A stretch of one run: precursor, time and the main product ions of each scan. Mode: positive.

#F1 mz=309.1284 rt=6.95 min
"mz","RelativeIntensity %"
"309.130","100"
"214.831","10"
"248.974","10"
"242.850","9"
"285.046","9"
"218.866","8"
"269.907","7"
"272.879","6"

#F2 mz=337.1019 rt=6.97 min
"mz","RelativeIntensity %"
"337.104","100"
"257.850","27"
"277.206","26"
"192.136","24"
"328.757","22"
"248.877","21"
"335.186","21"
"213.115","19"
"321.275","18"
"255.203","17"
"291.198","15"
"261.767","6"

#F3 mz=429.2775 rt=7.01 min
"mz","RelativeIntensity %"
"429.282","100"
"157.122","19"
"348.327","17"
"427.388","16"
"99.025","16"
"190.102","16"
"224.867","14"
"107.076","13"
"427.303","13"
"203.113","12"
"410.332","12"
"426.770","12"
"101.091","12"
"231.046","12"
"344.223","11"
"295.232","11"
"343.211","11"
"427.360","11"
"225.088","10"
"426.282","10"
"427.261","10"
"332.251","10"
"289.179","9"
"383.332","9"
"427.207","9"
"151.097","8"
"331.210","8"

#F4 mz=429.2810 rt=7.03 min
"mz","RelativeIntensity %"
"429.284","100"
"99.082","9"
"427.266","9"
"215.156","9"
"158.144","8"
"153.108","8"
"427.217","7"
"362.191","7"
"151.094","7"
"426.278","7"
"321.233","6"
"348.316","6"
"347.320","5"
"408.753","5"
"426.768","5"
"157.126","5"
"289.132","5"
"303.780","5"
"365.831","5"
"400.716","5"
"293.023","5"
"308.144","5"
"363.253","4"

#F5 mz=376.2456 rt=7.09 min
"mz","RelativeIntensity %"
"376.248","100"
"347.172","25"
"289.134","23"
"290.132","22"
"173.048","19"
"203.109","18"
"347.137","16"
"174.095","15"
"263.120","13"
"232.136","12"
"309.204","12"
"115.106","11"
"261.171","11"
"231.140","10"
"280.188","10"
"191.058","10"
"247.084","10"
"307.140","10"
"189.041","9"
"193.106","9"
"209.070","9"
"173.150","9"
"229.071","8"
"245.068","8"
"251.097","8"
"249.104","8"
"273.139","8"
"346.154","8"
"347.111","8"
"195.129","8"
"199.046","8"
"203.064","7"

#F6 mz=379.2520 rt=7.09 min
"mz","RelativeIntensity %"
"376.753","100"
"207.108","25"
"185.126","24"
"229.080","24"
"126.025","23"
"167.008","23"
"245.071","23"
"347.735","23"
"377.245","23"
"235.077","21"
"377.264","20"
"329.367","20"
"305.816","19"
"327.120","17"
"341.218","17"
"291.174","16"
"365.221","16"
"258.164","13"
"289.125","13"
"377.275","10"
"192.062","9"

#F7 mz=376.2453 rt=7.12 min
"mz","RelativeIntensity %"
"249.103","100"
"203.111","82"
"289.118","70"
"233.130","67"
"173.045","61"
"232.146","48"
"347.169","48"
"290.183","47"
"267.127","45"
"173.153","44"
"247.118","42"
"308.245","41"
"206.052","39"
"307.141","39"
"345.129","39"
"374.374","39"
"115.114","38"
"171.031","36"
"265.116","36"
"351.182","36"
"101.097","33"
"229.077","33"
"261.155","33"
"331.257","33"
"247.018","32"
"351.839","32"
"372.085","32"
"374.000","32"
"191.056","30"
"231.079","30"
"290.128","30"

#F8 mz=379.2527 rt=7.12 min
"mz","RelativeIntensity %"
"262.163","100"
"376.674","95"
"377.749","90"
"369.183","73"
"377.251","73"
"335.289","68"
"376.740","65"
"217.082","62"
"195.021","60"
"362.809","48"
"377.181","40"
"275.177","33"

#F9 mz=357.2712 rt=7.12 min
"mz","RelativeIntensity %"
"117.090","100"
"175.131","62"
"233.179","32"
"250.860","28"
"270.110","26"
"135.092","24"
"231.201","23"
"271.923","22"
"191.103","21"
"99.077","20"
"235.973","19"
"251.185","18"
"309.227","18"
"350.242","18"
"355.281","18"
"116.970","17"
"193.137","17"
"221.034","17"
"288.919","17"
"331.293","17"
"330.210","16"
"194.129","15"
"97.089","14"
"338.289","14"
"173.147","12"
"338.341","12"

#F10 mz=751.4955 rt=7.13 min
"mz","RelativeIntensity %"
"751.499","100"
"411.479","18"
"405.221","18"
"389.443","15"
"175.110","14"
"694.237","14"
"306.144","13"
"524.704","12"
"513.714","10"
"557.296","10"
"697.631","10"
"613.318","10"
"748.485","10"
"374.844","8"
"509.250","8"
"677.662","8"
"471.235","7"
"749.368","7"
"549.333","6"
"749.526","6"
"642.539","3"

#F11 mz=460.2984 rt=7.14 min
"mz","RelativeIntensity %"
"460.304","100"
"89.056","44"
"450.732","32"
"433.191","22"
"450.310","21"
"107.047","20"
"375.200","20"
"195.117","19"
"325.284","19"
"140.876","18"
"177.107","18"
"198.226","18"
"449.819","18"
"205.121","17"
"329.699","17"
"323.738","17"
"371.208","16"
"458.348","16"
"197.243","15"
"199.093","15"
"320.985","15"
"327.209","15"
"417.934","15"
"449.309","15"
"348.198","15"
"351.218","15"
"414.294","15"
"133.074","14"
"315.156","14"
"440.199","14"
"421.201","13"
"442.153","13"
"457.318","13"

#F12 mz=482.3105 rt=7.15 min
"mz","RelativeIntensity %"
"482.313","100"
"333.189","13"
"153.167","13"
"90.981","11"
"167.110","11"
"251.077","10"
"453.875","10"
"89.052","10"
"232.109","10"
"109.080","9"
"133.084","9"
"182.994","9"
"323.093","9"
"373.706","9"
"403.275","9"
"87.045","8"
"137.967","8"
"179.074","8"
"241.078","8"
"416.847","8"
"255.241","8"
"290.182","8"
"333.154","8"
"479.814","8"
"111.042","8"
"320.182","8"
"455.340","8"
"217.090","7"
"472.323","7"
"97.100","7"
"277.202","7"
"309.238","7"
"386.268","7"
"221.146","7"
"250.150","7"
"393.211","7"

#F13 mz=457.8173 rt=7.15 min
"mz","RelativeIntensity %"
"233.069","100"
"99.114","77"
"177.112","74"
"133.082","72"
"351.211","70"
"90.066","68"
"443.351","68"
"89.058","66"
"127.150","64"
"155.182","62"
"221.142","62"
"167.105","60"
"183.091","60"
"298.673","57"
"449.307","55"
"147.118","53"
"201.045","53"
"283.172","53"
"353.225","53"
"375.197","53"
"351.694","51"
"222.136","49"
"287.180","47"
"232.127","45"
"287.147","45"
"333.185","45"
"349.165","45"
"377.191","45"
"377.222","43"

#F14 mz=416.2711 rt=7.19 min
"mz","RelativeIntensity %"
"414.329","100"
"416.272","92"
"326.161","66"
"89.056","59"
"369.265","57"
"405.276","54"
"185.148","52"
"267.021","52"
"340.151","51"
"133.083","43"
"311.009","43"
"314.810","43"
"397.197","43"
"413.263","43"
"177.112","41"
"315.797","41"
"413.771","38"
"295.183","33"
"344.163","31"
"338.190","30"
"317.122","28"
"414.415","26"
"233.069","25"
"238.035","23"
"221.952","10"

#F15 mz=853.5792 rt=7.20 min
"mz","RelativeIntensity %"
"853.582","100"
"681.490","13"
"851.520","13"
"363.160","12"
"189.004","12"
"617.139","12"
"243.123","11"
"831.841","11"
"671.143","10"
"764.971","10"
"506.049","10"
"553.062","10"
"809.568","10"
"813.460","9"
"807.982","9"
"809.931","9"
"838.534","9"
"850.631","9"
"403.242","8"
"527.301","8"
"538.930","8"
"640.338","8"
"663.426","8"
"849.599","8"
"515.162","8"
"850.467","8"
"369.288","7"
"472.735","7"
"260.061","7"
"448.279","7"
"612.645","7"
"624.274","6"
"345.135","6"
"507.870","6"
"597.737","5"
"843.888","5"

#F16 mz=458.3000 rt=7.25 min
"mz","RelativeIntensity %"
"458.303","100"
"157.124","7"
"331.245","5"
"411.263","5"
"455.812","5"
"456.292","4"
"435.287","4"
"81.029","4"
"81.059","4"
"311.195","4"
"332.213","4"
"103.077","4"
"242.127","4"
"206.134","4"
"425.351","4"
"215.163","3"
"291.214","3"
"115.077","3"
"329.294","3"
"345.894","3"
"447.322","3"
"99.081","3"
"115.966","3"
"215.125","3"
"353.240","3"
"268.126","3"
"331.216","3"
"389.248","3"
"453.103","3"

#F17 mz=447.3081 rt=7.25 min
"mz","RelativeIntensity %"
"117.090","100"
"157.120","73"
"175.130","59"
"99.080","53"
"115.073","40"
"235.159","21"
"429.280","21"
"445.284","21"
"233.173","21"
"233.133","20"
"116.082","20"
"81.030","19"
"379.189","19"
"206.143","18"
"215.165","18"
"327.165","18"
"177.131","18"
"353.228","18"
"204.078","17"
"158.128","16"
"81.070","16"
"215.082","15"
"101.095","15"
"423.665","15"
"431.282","15"
"77.058","14"
"82.057","14"
"291.176","14"
"331.256","14"
"369.300","14"
"370.299","14"
"134.086","13"
"308.898","13"
"371.244","13"
"411.283","13"
"445.330","13"

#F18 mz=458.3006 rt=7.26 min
"mz","RelativeIntensity %"
"458.304","100"
"99.077","6"
"437.284","5"
"158.099","4"
"101.095","4"
"157.124","4"
"447.780","4"
"273.205","4"
"455.828","4"
"246.930","4"
"455.789","4"
"300.242","4"
"340.289","4"
"241.196","3"
"275.075","3"
"197.090","3"
"215.164","3"
"429.287","3"
"444.314","3"
"447.303","3"
"215.091","3"
"439.216","3"
"456.320","3"
"117.093","3"
"429.322","3"
"313.204","3"

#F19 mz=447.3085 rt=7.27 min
"mz","RelativeIntensity %"
"157.121","100"
"175.134","88"
"99.079","87"
"117.091","74"
"233.178","66"
"115.075","63"
"429.282","51"
"158.126","46"
"322.222","44"
"313.202","43"
"101.089","39"
"369.299","38"
"177.121","34"
"207.152","32"
"215.164","29"
"295.181","29"
"159.129","28"
"81.068","26"
"206.138","25"
"233.149","25"
"271.227","25"
"371.233","25"
"232.842","24"
"331.254","24"
"425.333","24"
"89.051","23"
"407.299","23"
"100.079","22"
"207.011","22"
"424.335","22"
"235.172","21"
"332.255","21"
"193.145","20"
"354.223","20"
"157.074","19"
"81.033","19"

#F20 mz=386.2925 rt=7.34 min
"mz","RelativeIntensity %"
"117.090","100"
"175.133","65"
"233.170","22"
"115.109","18"
"118.091","14"
"173.153","14"
"176.137","12"
"183.059","12"
"205.070","11"
"99.078","11"
"349.273","11"
"98.096","11"
"97.067","10"
"101.091","10"
"115.079","10"
"367.273","10"
"135.124","10"
"133.083","9"
"135.108","9"
"173.123","9"
"233.210","9"
"234.171","9"
"309.238","9"
"175.102","8"
"309.873","8"
"365.285","8"
"310.223","8"
"175.173","7"
"251.193","7"
"292.218","7"
"231.161","7"
"291.216","7"
"309.175","7"
"384.193","6"
"364.194","6"
"233.133","5"

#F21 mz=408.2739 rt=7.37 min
"mz","RelativeIntensity %"
"408.277","100"
"391.341","20"
"195.123","10"
"406.270","9"
"392.344","9"
"405.770","6"
"290.148","6"
"174.152","5"
"347.284","5"
"229.082","5"
"173.150","5"
"249.197","5"
"232.133","5"
"117.088","4"
"101.095","4"
"177.102","4"
"243.182","4"
"406.769","4"
"115.112","4"
"133.084","4"
"391.204","4"
"116.116","4"
"196.123","4"
"262.153","4"
"171.033","4"
"214.154","4"
"285.263","4"
"393.357","4"
"173.047","3"
"308.153","3"

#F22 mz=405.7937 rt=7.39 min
"mz","RelativeIntensity %"
"391.342","100"
"195.120","76"
"115.115","64"
"171.135","58"
"214.151","53"
"280.177","52"
"232.134","48"
"381.049","48"
"203.115","45"
"329.175","44"
"117.089","41"
"308.154","41"
"392.323","39"
"174.162","36"
"371.230","36"
"372.253","36"
"89.058","33"
"133.069","33"
"330.177","33"
"366.237","33"
"109.974","32"
"332.210","32"
"289.135","30"
"191.055","29"
"388.330","29"
"307.151","27"
"389.257","27"

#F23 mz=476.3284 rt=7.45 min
"mz","RelativeIntensity %"
"157.122","100"
"117.092","37"
"99.082","36"
"175.133","36"
"115.075","29"
"81.032","21"
"469.307","21"
"215.163","19"
"233.173","19"
"118.094","16"
"159.144","15"
"371.236","15"
"116.871","14"
"243.152","14"
"353.227","14"
"291.217","13"
"413.157","12"
"99.041","12"
"184.066","12"
"307.100","12"
"261.130","12"
"101.098","11"
"131.106","11"
"426.323","11"
"430.303","11"
"159.112","11"
"157.184","11"
"175.221","10"
"232.131","10"
"251.036","10"
"363.154","10"
"231.157","10"
"425.308","10"
"117.119","10"
"422.307","10"
"456.698","10"

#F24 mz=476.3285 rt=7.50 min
"mz","RelativeIntensity %"
"157.123","100"
"117.091","71"
"175.133","57"
"81.030","40"
"99.079","38"
"291.216","34"
"215.163","34"
"158.123","28"
"429.276","26"
"234.179","25"
"407.297","24"
"331.238","24"
"115.072","23"
"100.101","22"
"101.098","22"
"273.176","21"
"455.287","21"
"233.174","20"
"191.183","20"
"437.240","20"
"206.141","19"
"295.179","18"
"87.042","18"
"353.231","18"
"354.223","17"
"81.069","17"
"115.110","16"
"121.083","15"
"175.110","15"
"349.129","15"
"419.236","15"
"235.178","15"
"273.228","15"
"371.271","15"
"202.903","14"
"371.244","14"

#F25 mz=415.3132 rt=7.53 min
"mz","RelativeIntensity %"
"117.091","100"
"175.132","79"
"115.111","63"
"233.174","49"
"173.152","40"
"176.136","28"
"115.073","22"
"291.210","17"
"349.256","16"
"157.118","14"
"116.116","14"
"159.124","14"
"118.094","13"
"251.198","12"
"309.226","12"
"99.079","11"
"197.092","11"
"367.264","11"
"101.095","10"
"175.071","10"
"408.240","10"
"339.278","10"
"174.157","9"
"193.101","9"
"271.194","9"
"407.310","9"
"252.202","9"
"175.199","8"
"191.124","8"
"234.183","8"
"207.022","7"
"292.279","7"
"307.249","7"
"211.088","7"
"413.326","7"
"292.225","6"

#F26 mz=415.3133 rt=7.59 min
"mz","RelativeIntensity %"
"117.091","100"
"175.133","54"
"233.174","36"
"115.112","29"
"173.152","21"
"118.093","19"
"115.076","9"
"101.097","7"
"234.176","7"
"291.217","7"
"349.263","6"
"176.132","5"
"174.158","5"
"217.181","5"
"292.228","4"
"251.186","4"
"193.143","4"
"97.099","4"
"192.128","4"
"157.120","3"
"235.205","3"

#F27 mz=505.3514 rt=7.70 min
"mz","RelativeIntensity %"
"157.122","100"
"233.174","61"
"175.133","59"
"117.089","59"
"115.073","35"
"81.033","33"
"158.126","26"
"349.262","23"
"291.213","23"
"411.270","22"
"427.343","22"
"215.161","20"
"372.238","20"
"428.351","20"
"99.081","19"
"292.218","19"
"353.218","19"
"235.168","18"
"439.723","18"
"483.351","18"
"233.145","17"
"99.045","16"
"251.186","16"
"159.142","15"
"206.138","15"
"193.145","15"
"355.235","15"
"503.272","15"
"347.296","15"
"115.090","14"
"232.161","14"
"350.253","14"
"133.083","14"
"206.109","14"
"329.190","14"
"101.096","13"

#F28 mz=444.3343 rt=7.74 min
"mz","RelativeIntensity %"
"117.091","100"
"115.112","63"
"175.132","61"
"173.154","39"
"233.175","31"
"115.076","17"
"291.217","13"
"176.136","12"
"118.095","12"
"135.098","11"
"349.253","10"
"99.080","8"
"101.093","8"
"177.137","7"
"174.170","6"
"425.301","6"
"116.115","6"
"234.178","5"
"367.261","5"
"173.182","5"
"173.121","5"
"175.103","5"
"231.184","5"
"118.151","4"
"158.118","4"
"319.122","4"
"79.062","4"
"291.173","4"
"159.136","4"
"173.986","4"
"262.201","4"
"292.227","4"
"367.305","3"
"116.883","3"
"157.121","3"
"204.146","3"

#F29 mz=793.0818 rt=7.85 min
"mz","RelativeIntensity %"
"173.154","100"
"117.091","78"
"115.110","77"
"292.218","38"
"171.023","29"
"101.099","26"
"233.183","24"
"175.130","24"
"135.104","23"
"249.204","22"
"176.137","21"
"231.146","21"
"607.566","21"
"523.378","20"
"231.198","19"
"270.215","19"
"365.678","19"
"137.095","18"
"350.235","18"
"465.705","18"
"273.205","18"
"133.088","17"
"463.825","16"
"748.638","16"
"87.045","15"
"159.142","15"
"232.155","15"
"408.274","15"
"524.371","15"
"599.431","15"
"790.594","15"
"291.218","15"
"737.520","15"
"755.552","15"
"216.162","14"
"307.246","14"

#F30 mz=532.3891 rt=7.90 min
"mz","RelativeIntensity %"
"157.122","100"
"81.029","54"
"117.091","53"
"233.178","48"
"291.218","47"
"115.076","42"
"175.134","42"
"177.119","41"
"99.080","40"
"215.166","32"
"371.249","31"
"429.288","28"
"206.138","27"
"495.840","27"
"101.095","25"
"313.199","25"
"81.069","24"
"118.116","23"
"173.155","22"
"349.258","22"
"274.217","21"
"99.041","20"
"176.139","20"
"295.189","20"
"175.111","18"
"100.089","18"
"158.129","18"
"407.302","18"
"234.181","17"
"469.320","17"
"159.137","16"
"273.207","16"
"513.294","16"
"101.113","15"
"353.228","15"
"496.842","15"

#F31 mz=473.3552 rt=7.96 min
"mz","RelativeIntensity %"
"117.091","100"
"175.133","67"
"115.112","56"
"233.175","34"
"173.153","32"
"118.093","14"
"291.217","11"
"115.076","10"
"99.081","9"
"234.176","8"
"135.100","7"
"101.097","6"
"176.134","5"
"116.114","4"
"466.350","4"
"425.308","4"
"174.155","4"
"349.262","3"
"367.270","3"
"159.135","3"
"407.295","3"

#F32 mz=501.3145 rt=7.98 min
"mz","RelativeIntensity %"
"501.320","100"
"115.112","48"
"365.151","35"
"173.153","32"
"191.021","29"
"423.226","29"
"233.176","26"
"247.049","24"
"309.107","21"
"252.072","19"
"186.000","19"
"233.046","19"
"117.112","18"
"232.197","18"
"249.056","18"
"305.087","18"
"158.992","17"
"193.015","17"
"209.034","17"
"213.022","17"
"231.191","16"
"311.094","15"
"349.138","15"
"367.158","15"
"423.190","15"
"481.244","15"
"117.084","15"
"248.026","15"
"302.088","15"
"347.133","15"
"406.184","15"
"101.093","14"
"233.172","14"
"251.049","14"
"282.821","14"
"366.154","14"

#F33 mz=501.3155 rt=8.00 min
"mz","RelativeIntensity %"
"501.313","100"
"189.003","67"
"115.111","65"
"365.144","59"
"249.061","54"
"481.232","53"
"251.055","48"
"307.114","47"
"173.152","39"
"305.091","39"
"367.146","36"
"261.149","34"
"233.067","33"
"423.196","30"
"175.140","28"
"349.136","28"
"116.118","26"
"405.177","26"
"448.732","25"
"247.026","24"
"425.181","24"
"478.178","24"
"77.065","23"
"262.067","23"
"310.101","23"
"247.052","22"
"309.096","22"
"99.085","21"
"115.035","21"
"291.188","21"
"249.849","20"

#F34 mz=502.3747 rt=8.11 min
"mz","RelativeIntensity %"
"117.090","100"
"115.111","50"
"175.133","46"
"173.154","35"
"233.176","33"
"291.213","14"
"349.261","10"
"115.076","8"
"408.302","8"
"159.142","7"
"175.166","7"
"181.927","7"
"119.100","7"
"176.137","6"
"231.196","6"
"101.096","6"
"135.131","6"
"173.112","6"
"233.063","6"
"116.114","6"
"291.276","6"
"174.153","6"
"184.894","6"
"388.849","6"
"234.180","5"
"159.125","5"
"87.044","5"
"99.078","5"
"217.182","5"
"231.166","5"
"233.138","5"
"116.097","4"
"367.272","4"
"369.278","4"
"407.284","4"
"483.387","4"

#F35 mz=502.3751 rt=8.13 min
"mz","RelativeIntensity %"
"117.091","100"
"175.132","88"
"115.112","54"
"173.153","45"
"233.175","40"
"118.093","17"
"101.096","14"
"116.114","12"
"291.215","11"
"176.136","11"
"115.075","10"
"135.102","8"
"349.260","8"
"234.177","7"
"97.101","7"
"174.159","6"
"309.234","6"
"99.081","6"
"231.199","5"
"173.119","5"
"483.347","5"
"83.086","4"
"119.106","4"
"251.186","4"
"407.303","4"
"116.080","4"
"157.119","4"
"87.044","3"
"367.268","3"
"465.344","3"

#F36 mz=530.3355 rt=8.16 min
"mz","RelativeIntensity %"
"530.342","100"
"115.110","54"
"173.154","44"
"528.834","30"
"231.192","22"
"117.089","21"
"249.050","20"
"191.021","19"
"207.020","19"
"251.061","18"
"425.195","17"
"481.229","17"
"365.147","17"
"210.036","15"
"145.058","13"
"319.685","13"
"99.081","13"
"117.118","12"
"174.074","12"
"209.036","12"
"291.113","12"
"407.160","12"
"463.251","12"
"465.211","12"
"482.223","12"
"206.001","12"
"247.049","12"
"423.186","12"
"233.181","11"
"289.095","11"
"307.100","11"
"330.192","11"
"527.367","11"
"231.164","11"

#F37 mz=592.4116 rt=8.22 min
"mz","RelativeIntensity %"
"157.122","100"
"233.174","49"
"117.094","43"
"175.131","35"
"99.082","31"
"81.032","27"
"371.240","23"
"101.095","22"
"353.237","21"
"291.220","20"
"115.077","19"
"235.159","16"
"293.204","15"
"487.340","15"
"252.181","14"
"273.202","14"
"349.272","12"
"264.175","12"
"527.358","11"
"524.866","11"
"216.167","11"
"425.320","10"
"367.215","10"
"469.312","10"
"360.760","10"
"77.056","10"
"429.276","9"
"233.210","9"
"367.280","9"
"115.093","8"
"574.370","8"
"173.161","8"
"178.152","8"
"313.203","8"
"411.280","8"
"525.385","8"

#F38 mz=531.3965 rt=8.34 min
"mz","RelativeIntensity %"
"117.091","100"
"175.133","83"
"115.112","76"
"173.153","48"
"233.175","46"
"291.217","14"
"115.074","10"
"101.096","10"
"118.094","9"
"174.157","9"
"349.261","7"
"231.196","6"
"116.114","6"
"234.180","6"
"176.137","6"
"99.080","5"
"309.227","5"
"135.102","4"
"292.223","4"
"407.301","4"

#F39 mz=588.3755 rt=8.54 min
"mz","RelativeIntensity %"
"115.111","100"
"588.381","51"
"117.092","44"
"307.107","30"
"175.136","25"
"247.048","22"
"249.058","22"
"231.196","21"
"173.151","20"
"365.148","17"
"291.212","16"
"305.097","16"
"407.296","16"
"233.174","15"
"189.147","14"
"209.009","13"
"250.045","13"
"425.180","13"
"191.018","12"
"191.005","12"
"204.084","12"
"304.102","12"
"253.060","11"
"101.115","11"
"231.053","11"
"409.312","11"
"309.232","11"
"362.160","11"
"366.158","11"
"162.016","10"
"539.268","10"
"580.906","10"
"159.137","10"
"251.056","10"
"465.236","10"

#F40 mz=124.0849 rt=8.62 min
"mz","RelativeIntensity %"
"124.086","100"
"118.159","18"

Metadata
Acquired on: maXis
Preparation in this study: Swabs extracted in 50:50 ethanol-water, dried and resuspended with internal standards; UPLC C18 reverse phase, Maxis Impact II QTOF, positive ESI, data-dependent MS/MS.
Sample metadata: run type: pooled QC; method: reverse phase C18, positive ESI, Maxis Impact II
Data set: Lululemon clothes study
